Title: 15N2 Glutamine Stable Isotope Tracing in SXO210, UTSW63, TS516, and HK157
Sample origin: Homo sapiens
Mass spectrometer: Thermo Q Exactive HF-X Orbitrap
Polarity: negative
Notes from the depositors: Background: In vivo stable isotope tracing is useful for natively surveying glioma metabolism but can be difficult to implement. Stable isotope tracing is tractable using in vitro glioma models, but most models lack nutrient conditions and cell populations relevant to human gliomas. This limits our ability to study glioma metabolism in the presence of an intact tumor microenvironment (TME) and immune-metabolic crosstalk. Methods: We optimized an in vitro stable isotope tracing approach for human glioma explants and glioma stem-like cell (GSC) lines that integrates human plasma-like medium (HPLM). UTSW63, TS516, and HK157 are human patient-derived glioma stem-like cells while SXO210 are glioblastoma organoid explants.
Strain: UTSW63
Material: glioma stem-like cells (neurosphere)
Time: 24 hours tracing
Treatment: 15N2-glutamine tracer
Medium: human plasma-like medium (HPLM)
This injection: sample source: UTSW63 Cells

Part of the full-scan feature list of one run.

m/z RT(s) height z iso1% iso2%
307.980 454 4.7e4 - - -
89.026 454 4.3e4 - - -
180.087 455 1.1e5 - - -
88.056 455 7.4e4 - - -
203.028 455 7.3e4 - - -
95.980 455 6.9e4 - - -
139.015 455 4.8e4 - - -
182.020 455 4.8e4 - - -
175.061 455 4.2e4 - - -
237.124 455 3.8e4 - - -
176.009 456 2.2e5 - - -
178.006 456 9.7e4 - - -
239.039 456 6.9e4 - - -
200.054 456 6.6e4 - - -
93.046 456 6.0e4 - - -
238.910 456 5.4e4 - - -
205.052 456 4.0e4 - - -
87.047 456 3.4e4 - - -
96.976 457 7.7e4 - - -
176.044 457 5.1e4 - - -
110.072 457 4.5e4 - - -
119.947 458 3.8e5 - - -
121.944 458 1.2e5 - - -
136.943 458 6.8e4 - - -
214.018 458 5.6e4 - - -
154.965 458 5.4e4 - - -
74.962 458 5.0e4 - - -
156.993 458 4.4e4 - - -
100.004 459 1.3e5 - - -
176.981 459 5.7e4 - - -
328.925 459 5.1e4 - - -
85.999 459 4.5e4 - - -
98.967 461 6.9e5 - - -
268.801 461 1.9e5 - - -
80.965 461 1.6e5 - - -
208.845 461 8.5e4 - - -
231.017 461 6.8e4 - - -
194.906 461 6.0e4 - - -
122.033 461 5.5e4 - - -
80.917 462 3.1e5 - - -
284.775 462 3.1e5 - - -
150.886 462 2.8e5 - - -
300.749 462 2.4e5 - - -
78.919 462 2.2e5 - - -
286.772 462 2.0e5 - - -
282.777 462 1.7e5 - - -
217.023 462 1.7e5 - - -
302.746 462 1.6e5 - - -
172.830 462 1.5e5 - - -
215.028 462 1.5e5 - - -
226.816 462 1.4e5 - - -
270.798 462 1.4e5 - - -
208.932 462 1.3e5 - - -
298.751 462 1.3e5 - - -
210.842 462 1.2e5 - - -
168.857 462 1.2e5 - - -
266.804 462 1.2e5 - - -
166.860 462 1.1e5 - - -
371.815 462 1.1e5 - - -
334.912 462 1.0e5 - - -
231.010 462 7.8e4 - - -
228.813 462 7.6e4 - - -
224.819 462 7.5e4 - - -
240.793 462 6.7e4 - - -
318.720 462 6.5e4 - - -
174.829 462 5.2e4 - - -
184.831 462 4.9e4 - - -
276.931 463 6.5e5 - - -
156.043 463 6.4e5 - - -
259.920 463 6.0e5 - - -
224.040 463 4.5e5 - - -
321.003 463 3.5e5 - - -
152.883 463 3.2e5 - - -
288.120 463 3.2e5 - - -
112.896 463 3.0e5 - - -
290.088 463 3.0e5 - - -
165.040 463 2.9e5 - - -
200.951 463 2.8e5 - - -
181.015 463 2.7e5 - - -
124.002 463 2.3e5 - - -
158.040 463 2.2e5 - - -
155.911 463 1.7e5 - - -
299.965 463 1.4e5 - - -
275.935 463 1.4e5 - - -
272.088 463 1.3e5 - - -
173.056 463 1.2e5 - - -
196.065 463 1.1e5 - - -
168.975 463 1.1e5 - - -
154.880 463 1.0e5 - - -
433.896 463 1.0e5 - - -
277.931 463 9.9e4 - - -
167.834 463 9.4e4 - - -
171.031 463 9.2e4 - - -
157.908 463 7.9e4 - - -
182.834 463 5.9e4 - - -
168.948 463 5.3e4 - - -
211.938 463 3.9e4 - - -
254.938 464 6.8e5 - - -
406.902 464 4.5e5 1 21 24
302.928 464 3.1e5 - - -
165.837 464 2.3e5 - - -
144.869 464 1.9e5 - - -
196.074 464 1.8e5 - - -
146.866 464 1.8e5 - - -
142.973 464 1.5e5 - - -
439.876 464 1.0e5 - - -
381.905 464 1.0e5 - - -
74.940 464 8.3e4 - - -
208.991 464 5.5e4 - - -
142.929 464 4.8e4 - - -
169.030 464 4.7e4 - - -
115.003 464 4.5e4 - - -
302.017 464 4.3e4 - - -
368.992 464 4.2e4 - - -
119.059 464 4.1e4 - - -
70.946 465 6.8e5 - - -
72.943 465 5.1e5 - - -
335.902 465 2.5e5 - - -
134.894 465 2.2e5 - - -
396.865 465 2.2e5 - - -
440.872 465 2.2e5 - - -
140.976 465 1.9e5 - - -
212.928 465 1.5e5 - - -
87.972 465 1.5e5 - - -
174.953 465 1.3e5 - - -
111.947 465 1.1e5 - - -
278.938 465 1.0e5 - - -
122.024 465 9.9e4 - - -
242.961 465 9.2e4 - - -
89.970 465 8.4e4 - - -
332.923 465 6.1e4 - - -
136.891 465 5.7e4 - - -
157.050 465 5.7e4 - - -
346.891 466 4.8e5 - - -
288.908 466 4.5e5 - - -
251.945 466 4.3e5 - - -
311.912 466 4.2e5 - - -
348.888 466 2.5e5 - - -
246.057 466 2.3e5 - - -
112.999 466 2.3e5 - - -
224.847 466 2.0e5 - - -
292.891 466 1.7e5 - - -
315.041 466 1.6e5 - - -
287.911 466 1.2e5 - - -
106.981 466 1.0e5 - - -
215.067 466 8.8e4 - - -
360.011 466 8.2e4 - - -
77.631 466 6.5e4 - - -
125.006 467 5.9e5 - - -
234.931 467 5.6e5 - - -
174.964 467 4.8e5 - - -
380.905 467 4.0e5 - - -
306.076 467 3.3e5 - - -
321.966 467 3.3e5 - - -
199.954 467 3.2e5 - - -
125.004 467 2.9e5 - - -
94.018 467 2.8e5 - - -
199.937 467 2.7e5 - - -
253.941 467 2.6e5 - - -
231.018 467 2.6e5 - - -
159.984 467 2.5e5 - - -
343.994 467 2.4e5 - - -
282.033 467 2.3e5 - - -
301.931 467 1.8e5 - - -
81.953 467 1.7e5 - - -
173.968 467 1.6e5 - - -
351.976 467 1.6e5 - - -
236.928 467 1.6e5 - - -
168.043 467 1.5e5 - - -
133.988 467 1.4e5 - - -
323.963 467 1.4e5 - - -
418.000 467 1.3e5 - - -
255.898 467 1.3e5 - - -
239.924 467 1.2e5 - - -
313.857 467 1.1e5 - - -
241.921 467 1.1e5 - - -
150.889 467 1.0e5 - - -
112.897 467 9.7e4 - - -
362.894 467 9.4e4 - - -
248.054 467 9.1e4 - - -
217.048 467 8.8e4 - - -
92.944 467 8.5e4 - - -
94.942 467 8.3e4 - - -
117.055 467 6.5e4 - - -
329.831 467 6.2e4 - - -
137.024 467 6.1e4 - - -
185.959 467 6.0e4 - - -
211.964 467 5.7e4 - - -
292.086 467 5.4e4 - - -
157.006 467 5.4e4 - - -
115.999 469 6.3e5 - - -
285.989 469 5.3e5 - - -
218.033 469 4.4e5 - - -
379.135 469 4.1e5 - - -
173.082 469 3.6e5 - - -
405.092 469 3.6e5 - - -
260.917 469 3.4e5 - - -
183.035 469 3.0e5 - - -
170.833 469 2.8e5 - - -
217.037 469 2.5e5 - - -
